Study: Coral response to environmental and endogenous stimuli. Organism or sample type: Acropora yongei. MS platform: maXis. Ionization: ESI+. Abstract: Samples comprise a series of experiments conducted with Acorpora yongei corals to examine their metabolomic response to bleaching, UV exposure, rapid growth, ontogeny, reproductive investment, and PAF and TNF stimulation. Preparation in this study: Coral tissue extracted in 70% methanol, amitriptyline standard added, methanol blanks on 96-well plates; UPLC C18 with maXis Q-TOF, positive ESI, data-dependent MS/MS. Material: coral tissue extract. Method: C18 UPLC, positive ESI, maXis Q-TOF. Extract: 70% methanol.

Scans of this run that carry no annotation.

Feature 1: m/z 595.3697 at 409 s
strong (>30%): 593.3633 531.1934 530.3635 484.9073 420.2797 400.8442 397.0877 371.1816 369.2001 357.1813 351.1774 349.2333 321.2148 184.0658

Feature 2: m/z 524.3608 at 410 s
strong (>30%): 184.0735 104.1070
medium (5-30%): 506.3618 342.3083 341.3075 258.1045 185.0772
weak (<5%): 507.3693 466.2800 365.2642 329.0881 199.0500 173.0150 105.1092

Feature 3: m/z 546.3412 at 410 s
strong (>30%): 487.2781 105.1089 104.1057
medium (5-30%): 488.2813 477.2768 461.2690 369.1962 285.1198 207.9952 204.0424 197.1034 184.0696 180.9818 145.0987

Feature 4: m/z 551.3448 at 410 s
strong (>30%): 270.3172 185.0759 184.0746
medium (5-30%): 532.5197 497.3621 491.3459 404.9947 399.0888 353.4036 300.8980 293.1738 211.1391 189.9798 153.0561

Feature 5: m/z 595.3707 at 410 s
strong (>30%): 578.4012 530.8401 504.2565 480.1376 477.3333 459.2119 458.6790 451.2503 436.2505 385.8302 364.2075 363.1866 288.9264 184.0765

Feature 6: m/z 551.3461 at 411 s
strong (>30%): 549.2947 465.3522 461.2570 402.9547 281.1248 279.1562 251.1281 195.1301 187.0968 185.0742 184.0729 125.0004
medium (5-30%): 350.1636 225.1256

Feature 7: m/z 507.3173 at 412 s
strong (>30%): 504.3397 473.3328 448.2916 419.3335 377.8039 371.1579 331.6637 315.1302 302.7305 235.1089 193.1945 158.9696 157.1905 151.0389

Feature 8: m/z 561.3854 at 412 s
strong (>30%): 501.3157 404.8826 392.0236 375.2011 365.1311 363.2207 330.9066 291.1974 288.9230 277.1845 195.0031 176.9990 159.1177 149.0350

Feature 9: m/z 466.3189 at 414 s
strong (>30%): 312.3271 295.3203 294.3159
medium (5-30%): 464.3106 448.3212 392.2935 313.3318 155.0124
weak (<5%): 466.3253 463.2993 393.2938 296.3209 294.2316 175.9598

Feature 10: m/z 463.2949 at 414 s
strong (>30%): 294.3164
medium (5-30%): 463.2987 448.3271 392.2942 312.3275 155.0111 98.9851
weak (<5%): 405.3033 366.0868 245.0661 198.0520 177.9958 142.0244 97.1130

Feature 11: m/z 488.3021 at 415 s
strong (>30%): 445.2698 176.9928
medium (5-30%): 462.2372 461.2282 447.2694 446.2744 427.2563 366.3167 365.2996 195.0022 120.9656
weak (<5%): 294.3181 177.9979 145.9955

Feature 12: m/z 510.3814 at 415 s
strong (>30%): 449.2421 184.0728 167.9805 104.1067
medium (5-30%): 468.2546 467.2397 450.2388 124.9978 105.1100
weak (<5%): 446.2839 220.9290 183.1273 181.1907 109.1018

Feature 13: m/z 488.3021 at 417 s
strong (>30%): 445.2686 176.9915
medium (5-30%): 446.2715 427.2554 365.2969 195.0020 177.9954 145.9959 120.9657
weak (<5%): 488.3061 471.2794 447.2688 428.2600 366.3089

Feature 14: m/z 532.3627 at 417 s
strong (>30%): 474.3005 473.2966 104.1076
medium (5-30%): 474.3727 441.1608 400.3141 391.3144 312.3206 218.9826 212.0914 206.0042 203.9968 158.9695 146.9818

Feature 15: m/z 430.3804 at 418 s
strong (>30%): 311.2940
medium (5-30%): 403.1822 312.2944 311.3436 214.9151 103.0393
weak (<5%): 415.2394 411.3432 333.2020 314.2968 253.9776 193.0257 169.0512 127.0715

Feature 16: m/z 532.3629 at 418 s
strong (>30%): 474.3051 473.2987 104.1055
medium (5-30%): 475.3032 467.2944 402.8065 377.2700 357.2110 321.2894 308.9427 218.9866 217.0853 179.0910 165.1255

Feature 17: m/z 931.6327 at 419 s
strong (>30%): 466.3226
medium (5-30%): 927.6411 618.7501 578.2764 510.2972 510.2624 470.9022 468.3323 467.3243 448.3081 423.2874 380.8774 279.1826 107.9675

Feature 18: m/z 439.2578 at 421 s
strong (>30%): 352.2204 351.2119
medium (5-30%): 396.2089 321.1394 307.1123 287.0617 284.2933 268.9756 253.1471 183.0913 183.0624 157.1080 124.0519 123.0396

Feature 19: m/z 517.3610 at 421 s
strong (>30%): 515.3271 473.8086 472.2547 458.2991 403.2418 313.2778 308.1630 224.1052 223.0904 221.1210 200.0309 158.9669 157.0157 105.1121

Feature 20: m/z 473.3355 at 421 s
strong (>30%): 471.2822 392.8352 371.1677 360.2716 319.1667 272.0656 252.9002 241.0999 220.1484 209.0819 207.0695 178.0564 121.0994 115.0340

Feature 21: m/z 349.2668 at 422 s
strong (>30%): 179.1432
medium (5-30%): 349.2705 182.1536 180.1449 180.1206 165.1256 150.0303 135.1189 135.0757 123.1184 123.0803 121.0973 109.0687 95.0835

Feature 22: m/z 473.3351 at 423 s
strong (>30%): 471.3148 425.2183 386.2055 348.1442 327.0117 290.8679 263.1651 262.9198 198.9545 194.9327 184.0765 179.0671 158.9645 137.0203

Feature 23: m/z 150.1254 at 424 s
strong (>30%): 135.1043 134.0967
medium (5-30%): 150.1280 136.1063 120.0800
weak (<5%): 148.1106 137.1113 134.1215 119.0726 107.0732 106.0657 95.0800 94.0633 93.0705

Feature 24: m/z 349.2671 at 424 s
strong (>30%): 293.2115 179.1436 123.0804 109.0640
medium (5-30%): 331.2689 294.2119 193.1586 136.0820 135.0800 124.0822 121.1028 107.0862 105.0680 93.0667

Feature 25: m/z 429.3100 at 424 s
strong (>30%): 370.8885 362.2847 349.2855 320.8940 311.3037 291.2349 274.8569 255.1527 247.8809 231.1708 211.9989 199.0193 124.0898 111.0814

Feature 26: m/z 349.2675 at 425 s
strong (>30%): 294.2162 293.2115 179.1429 123.0802
medium (5-30%): 180.1530 147.1205 145.1037 137.0959 135.1149 135.0799 133.1049 124.0798 109.0999 107.0856

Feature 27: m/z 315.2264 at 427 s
strong (>30%): 183.1193 169.0979 159.1152 145.1038 133.0988 131.0856 117.0693 105.0696
medium (5-30%): 251.0903 155.0853 147.1202 143.0838 123.0836 91.0547

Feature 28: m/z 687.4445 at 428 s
strong (>30%): 355.2248
medium (5-30%): 684.4314 652.3636 486.8200 433.0518 414.2672 381.1498 356.2167 344.2269 325.1864 296.9927 238.1152 159.9675 123.9413

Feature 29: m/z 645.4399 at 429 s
strong (>30%): 298.2422 267.1122 258.1208 195.0940 184.0762 132.0991 107.9676 105.1082 104.1080
medium (5-30%): 375.9377 358.2501 335.0684 181.0460 163.0733

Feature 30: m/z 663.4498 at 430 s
strong (>30%): 607.3602 546.3167 492.2401 442.8429 435.2950 432.1284 408.9211 392.8751 359.2151 359.0642 333.1658 320.8688 275.1307 209.0822

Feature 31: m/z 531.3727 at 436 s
strong (>30%): 475.1926 473.3203 387.2470 373.1688 319.1824 262.9234 256.2412 245.1157 237.1458 226.0285 194.9358 165.0925 128.9564 104.1088

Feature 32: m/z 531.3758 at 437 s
strong (>30%): 445.3663 420.8510 410.6697 389.2153 380.2100 370.2295 367.1955 330.8524 304.0929 287.0925 258.9049 238.1612 221.1291 111.1150

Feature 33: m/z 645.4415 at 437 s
strong (>30%): 645.4496
medium (5-30%): 569.3242 553.8833 401.2707 361.1490 356.2566 315.1798 296.1974 165.0924 135.0011 133.1070 132.0978 107.9718 104.1032

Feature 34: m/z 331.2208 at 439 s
strong (>30%): 163.1084 145.0652 133.1013 131.0857 129.0699 119.0853 117.0662 107.0491 105.0707
medium (5-30%): 171.0818 147.0779 143.0863 133.0663 128.0593

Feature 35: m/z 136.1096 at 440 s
strong (>30%): 136.1104 121.0878 120.0807
medium (5-30%): 134.0935 122.0914 122.0210 116.9288 106.0590 93.0551

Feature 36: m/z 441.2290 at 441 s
strong (>30%): 441.2270 423.1937 421.1981 385.1504 324.1463 323.1867 311.2947 303.1150 277.0355 230.9136 205.0842 193.1254 161.1349 126.1177

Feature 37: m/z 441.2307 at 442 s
strong (>30%): 441.2283 405.2434 351.2149 325.2726 301.1607 288.1761 282.8696 278.2162 255.0829 240.9119 232.0674 195.0970 181.0833 107.9657

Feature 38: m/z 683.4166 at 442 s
strong (>30%): 354.2094 353.2079
medium (5-30%): 681.5037 594.8287 399.2284 388.0385 367.2069 346.9018 335.2108 307.1304 281.2419 184.0767 158.9652 107.9657

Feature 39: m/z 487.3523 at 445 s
strong (>30%): 445.2694 429.3451 425.2271 389.2470 385.2094 370.2106 356.9409 344.8809 300.9329 267.0898 263.1235 193.0896 158.9622 117.0775

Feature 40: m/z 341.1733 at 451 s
strong (>30%): 263.0961 233.0937 214.0660 213.0934 211.0639 179.0716 159.1144 159.0524 145.1028 123.0405 119.0816 119.0159 108.9952 105.0710

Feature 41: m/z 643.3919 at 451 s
strong (>30%): 341.1768
medium (5-30%): 530.1270 478.8802 359.1896 344.2213 344.1105 343.1747 342.1788 325.2384 325.2133 298.9251 267.2020 257.1165 105.0036

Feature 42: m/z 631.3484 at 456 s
strong (>30%): 569.3334 487.2984 400.2068 383.2535 319.2010 273.1288 221.1272 211.1533 209.1274 203.1053 187.1064 173.0937 169.0978 117.0731

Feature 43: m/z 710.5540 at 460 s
strong (>30%): 378.3358 355.2234
medium (5-30%): 460.8421 445.8589 403.2804 380.2335 379.3424 379.2330 377.1716 357.2330 356.9063 356.2824 356.2269 226.9506

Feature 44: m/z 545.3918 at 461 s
strong (>30%): 543.3803 519.3293 501.3018 355.2202 354.2568 326.2095 321.1503 312.9117 291.2209 239.1294 237.1147 186.9279 151.0730 134.9986

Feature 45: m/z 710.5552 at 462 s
strong (>30%): 378.3318 356.2188 355.2257
medium (5-30%): 674.4129 647.2938 514.8530 381.2433 379.2450 378.8831 377.3197 367.9155 304.9014 288.9224 277.1906

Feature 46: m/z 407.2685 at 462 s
strong (>30%): 407.2736
medium (5-30%): 358.2381 296.1454 295.1459 249.1509 243.9169 234.9009 184.0654 180.0669 169.0458 149.0906 149.0186 125.0758 117.9963

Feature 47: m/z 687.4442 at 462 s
strong (>30%): 355.2230
medium (5-30%): 635.3342 621.3064 474.9569 398.9012 356.2250 353.2046 329.1921 309.1628 283.0161 207.1381 184.0654 161.1320 115.0724

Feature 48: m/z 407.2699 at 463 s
strong (>30%): 296.1600 295.1517 281.1747 207.1069 169.0589 135.0819 111.0771 109.0996
medium (5-30%): 365.1992 361.2849 282.1678 265.1316 207.1269 149.0252

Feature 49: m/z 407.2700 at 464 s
strong (>30%): 407.2759
medium (5-30%): 390.1932 343.2191 296.1583 295.1518 281.1713 177.1229 169.0486 149.0245 104.1087
weak (<5%): 392.3544 347.2423 229.1265 131.0871

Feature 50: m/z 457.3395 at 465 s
strong (>30%): 401.2862 400.2264 393.7748 350.2341 347.1088 313.1934 311.1715 307.8733 220.9554 197.0753 180.9763 179.0724 176.9879 132.9875

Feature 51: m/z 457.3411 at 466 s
strong (>30%): 457.3451
medium (5-30%): 373.2598 369.2564 366.8205 361.1972 331.2353 331.0071 328.1060 297.1426 295.2020 256.1002 249.1099 224.0632 214.9117

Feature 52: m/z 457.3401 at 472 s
strong (>30%): 419.2928 389.2783 371.1989 343.1899 328.2295 286.0952 275.1572 266.1114 221.0829 215.9171 200.0087 181.0809 129.0671 121.0623

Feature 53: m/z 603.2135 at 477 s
strong (>30%): 603.2216 527.2040 408.8924
medium (5-30%): 575.2124 562.3358 557.4196 545.3674 543.1995 525.1916 520.2002 498.2106 445.3294 239.1754 226.9445

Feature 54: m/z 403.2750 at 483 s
strong (>30%): 386.2766 385.2693
medium (5-30%): 387.2662 364.2987 363.2926 362.9097 331.9174 274.1577 273.1445 252.8878 188.0071 181.0621 165.0285 109.1018

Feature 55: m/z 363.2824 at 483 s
strong (>30%): 179.1439
medium (5-30%): 307.2232 248.2137 194.1666 193.1599 180.1445 165.1282 135.1129 123.0804 111.0772 107.0817
weak (<5%): 331.2644 303.2688 91.0559

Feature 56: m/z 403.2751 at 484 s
strong (>30%): 385.2702
medium (5-30%): 403.2776 386.2787 364.2907 363.2895 361.1868 348.8948 343.2120 281.1715 273.1560 215.1341 199.9974 105.0756 93.0667

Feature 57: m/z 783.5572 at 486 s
strong (>30%): 404.2851 403.2797
medium (5-30%): 407.2774 405.3278 404.3512 403.4814 386.2674 385.2683 173.0437
weak (<5%): 555.2599 477.4019 407.0199 383.2654 139.1247

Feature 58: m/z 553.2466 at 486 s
strong (>30%): 553.2534
medium (5-30%): 429.1087 419.1872 396.8528 353.1149 295.1530 293.1255 262.9226 248.1185 239.1291 187.1318 183.0731 139.0754 135.0771

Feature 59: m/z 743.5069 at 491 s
strong (>30%): 384.2580 383.2570
medium (5-30%): 385.2603 366.1326 243.9458 242.9211 200.9519
weak (<5%): 740.8436 638.8178 558.8790 407.3298 382.9514 333.2501 270.9810

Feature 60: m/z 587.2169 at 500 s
strong (>30%): 585.3234 584.3897 545.2468 543.2300 527.2043 511.2339 484.2248 455.2391 448.1438 399.1443 369.8042 337.1699 248.9440 213.1390

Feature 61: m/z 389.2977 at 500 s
strong (>30%): 179.1431 167.1392 123.0814
medium (5-30%): 333.1475 301.2346 273.2429 251.1689 232.1398 224.1262 183.1164 180.1407 175.1467 142.0771 133.1015

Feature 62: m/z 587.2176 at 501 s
strong (>30%): 544.2378 543.2319 541.2344 529.2588 528.1921 527.2059 524.3347 511.2167 483.2206 482.1627 314.9250 246.9195 200.9581 169.0511

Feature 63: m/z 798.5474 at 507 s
strong (>30%): 184.0742
medium (5-30%): 798.5518 780.5583 633.4448 482.3593 445.2874 331.2263 309.2225 267.2053 226.9655 185.0757 147.1168 125.0032 107.0821

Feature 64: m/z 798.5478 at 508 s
strong (>30%): 184.0722
medium (5-30%): 781.5816 780.5568 725.4464 628.8754 416.2620 343.1934 335.2614 331.2295 266.9755 257.1860 229.1988 185.0755 145.0626

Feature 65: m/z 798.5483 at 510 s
strong (>30%): 184.0740
medium (5-30%): 795.6135 645.4351 624.8666 571.7739 501.3841 441.2988 337.2223 337.1309 331.2255 267.9627 185.0802 147.1150 105.1085

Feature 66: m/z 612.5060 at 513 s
strong (>30%): 390.2637 381.2851 299.2084 298.2057 297.2055 253.1756 239.2384 197.0752 189.1356 177.1715 163.1138 135.1178 129.9865 109.0933

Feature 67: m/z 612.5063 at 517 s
strong (>30%): 469.8130 449.2721 385.2400 353.2525 312.1367 297.2041 256.2637 226.9619 200.9490 195.1738 177.9205 153.1268 144.1001 123.1201

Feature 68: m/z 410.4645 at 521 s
strong (>30%): 363.1786 321.1502 297.1362 278.0464 275.1370 214.2561 213.0750 186.2185 170.1916 158.1975 153.1248 151.0729 150.1253 108.0606

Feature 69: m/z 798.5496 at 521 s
strong (>30%): 184.0733
medium (5-30%): 798.5567 763.5085 743.4166 682.9891 602.8632 593.8425 527.4015 437.8727 424.9103 311.9372 294.9413 186.0765 185.0740

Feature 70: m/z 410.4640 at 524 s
strong (>30%): 242.2912 237.1147 230.1125 219.0985 214.2503 211.1012 203.0541 186.2102 184.9901 183.9899 169.0459 162.9461 129.0533 107.0863

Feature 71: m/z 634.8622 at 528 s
strong (>30%): 226.9502
medium (5-30%): 615.1080 598.4210 514.8860 478.3169 411.4648 362.9252 300.8568 294.9346 289.1736 273.1736 176.9749 159.9775 158.9656

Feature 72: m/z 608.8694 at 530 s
strong (>30%): 336.9240 200.9520
medium (5-30%): 576.8865 479.2653 386.9212 386.2638 363.2772 309.1945 297.1328 253.1471 226.9519 209.0819 193.0808 175.1103

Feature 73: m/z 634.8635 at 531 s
strong (>30%): 226.9517
medium (5-30%): 632.4143 617.2516 481.0190 426.8740 362.9287 336.9143 326.1739 294.9453 266.0757 227.9490 218.9132 200.9527 139.1015

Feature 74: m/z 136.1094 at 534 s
strong (>30%): 136.1120 121.0876 120.0804
medium (5-30%): 134.0967 123.0853 122.0902 120.0985 119.0691 115.0555 107.0720 106.0644 103.0494 96.0937 91.0483

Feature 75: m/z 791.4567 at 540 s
strong (>30%): 791.4668 729.4780
medium (5-30%): 789.5511 788.5559 732.5390 731.5085 730.4811 606.4896 605.5000 583.4965 517.2600 481.2053 184.0720 146.9861

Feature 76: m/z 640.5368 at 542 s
strong (>30%): 638.5253 430.8442 297.2031 249.1501 242.9358 177.1618 119.0820 109.1037
medium (5-30%): 623.4118 493.2776 413.1814 269.2628 171.0676 131.0801

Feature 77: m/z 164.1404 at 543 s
strong (>30%): 149.1221 148.1091 135.1042 134.0959 120.0787
medium (5-30%): 164.1428 147.1051 146.0907 136.1089 133.0739 132.0808 121.0884 119.0742 107.0680

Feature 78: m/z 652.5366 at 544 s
strong (>30%): 312.0435 249.2712 245.2031 244.9788 238.9084 226.9535 200.9613 186.8821 169.1965 165.1635 149.1325 121.0997 107.9657 90.9744

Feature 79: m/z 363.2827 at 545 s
strong (>30%): 321.2330 295.1506 226.9526 207.0643 180.1236 179.1398 149.0328 140.9599 137.0997 133.1002 133.0612 123.0817 119.0845 107.0845

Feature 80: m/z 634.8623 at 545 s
strong (>30%): 226.9517
medium (5-30%): 633.1458 499.4110 448.2501 430.9509 394.8783 365.9001 317.1406 295.2053 294.9446 211.0873 200.9558 159.9701 158.9586

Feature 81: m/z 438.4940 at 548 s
strong (>30%): 399.2436 399.1879 372.1808 349.1920 327.1916 305.2389 304.1238 281.1279 243.2866 237.1101 209.1799 184.0710 159.0021 144.9284

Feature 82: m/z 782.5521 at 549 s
strong (>30%): 184.0742
medium (5-30%): 765.5625 764.5660 590.4446 482.3477 362.9408 359.2347 340.1703 226.9516 200.9515 185.0744 158.9639 123.0414 104.1069

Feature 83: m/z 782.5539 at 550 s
strong (>30%): 184.0737
medium (5-30%): 766.5571 765.7589 765.5575 764.5639 719.8095 658.4583 422.8875 378.9182 294.9491 216.9276 206.1348 185.0767 179.1048

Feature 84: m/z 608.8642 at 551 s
strong (>30%): 200.9529
medium (5-30%): 559.8345 545.4484 521.3239 378.9204 369.1702 355.2850 336.9329 327.1457 307.2268 306.8727 226.9543 151.1126 129.9937

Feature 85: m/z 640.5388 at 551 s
strong (>30%): 518.4910 298.2047 297.2063 267.2639 226.9505 195.1724
medium (5-30%): 638.5367 592.1583 563.4856 500.4843 267.2832 216.9190 177.1633 159.1156

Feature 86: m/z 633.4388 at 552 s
strong (>30%): 226.9524
medium (5-30%): 631.4084 363.8592 307.2321 285.2226 257.2271 185.1289 169.1096 158.9650 149.1377 130.0733 123.0437 119.0855 107.0846

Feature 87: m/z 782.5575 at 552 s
strong (>30%): 226.9490 184.0731
medium (5-30%): 765.5549 603.2908 590.9337 524.8199 509.2442 443.9296 440.8822 406.9005 306.8939 242.9213 239.1364 186.0752

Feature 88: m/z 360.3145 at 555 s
strong (>30%): 341.3712 340.3497 275.1638 249.1672 227.9504 226.9520 184.8794 161.1274 158.9635 91.0483
medium (5-30%): 298.3077

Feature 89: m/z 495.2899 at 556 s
strong (>30%): 490.7764 444.8062 394.2896 333.1630 291.1301 288.9304 235.1307 226.9553 217.1212 205.0904 158.9616 123.1187 121.0976 90.9745

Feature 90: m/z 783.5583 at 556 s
strong (>30%): 413.2670 394.3019 393.2986
medium (5-30%): 764.5571 446.9199 414.2717 395.3076 378.9136 362.9409 184.0708
weak (<5%): 415.2852 410.2841 336.9187 242.9212

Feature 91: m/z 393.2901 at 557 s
strong (>30%): 149.0202
medium (5-30%): 393.2937 293.1741 281.0983 219.1284 209.1255 179.1019 150.0229 147.1171 135.1122 111.0437
